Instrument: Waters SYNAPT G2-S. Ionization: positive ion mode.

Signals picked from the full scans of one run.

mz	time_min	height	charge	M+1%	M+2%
751.229	0.12	2.9e2	-	-	-
763.197	0.16	4.1e2	-	-	-
414.161	0.16	4.1e2	-	-	-
361.071	0.16	3.3e2	-	-	-
333.150	0.19	2.9e2	-	-	-
346.341	0.21	4.3e2	-	-	-
373.065	0.21	3.7e2	-	-	-
804.234	0.21	3.0e2	-	-	-
127.075	0.23	5.2e2	-	-	-
125.069	0.23	3.0e2	-	-	-
332.956	0.23	3.0e2	-	-	-
332.971	0.24	3.1e2	-	-	-
690.192	0.24	2.7e2	-	-	-
663.450	0.26	3.2e2	-	-	-
159.969	0.26	3.0e2	-	-	-
751.221	0.28	3.7e2	-	-	-
803.234	0.31	4.8e2	-	-	-
570.449	0.31	3.2e2	-	-	-
152.068	0.31	2.8e2	-	-	-
354.279	0.31	2.8e2	-	-	-
637.457	0.34	3.1e2	-	-	-
360.328	0.34	3.1e2	-	-	-
329.101	0.34	3.0e2	-	-	-
665.415	0.34	3.0e2	-	-	-
207.030	0.36	3.9e2	-	-	-
363.303	0.36	2.8e2	-	-	-
767.485	0.36	2.7e2	-	-	-
346.124	0.37	5.0e2	-	-	-
468.384	0.37	3.1e2	-	-	-
275.105	0.39	5.0e2	-	-	-
681.481	0.39	3.6e2	-	-	-
261.125	0.39	3.2e2	-	-	-
343.010	0.41	2.7e2	-	-	-
522.593	0.43	3.4e2	-	-	-
497.230	0.43	3.2e2	-	-	-
166.083	0.44	3.2e2	-	-	-
297.042	0.44	3.1e2	-	-	-
374.373	0.44	3.0e2	-	-	-
283.046	0.44	3.0e2	-	-	-
504.100	0.46	3.7e2	-	-	-
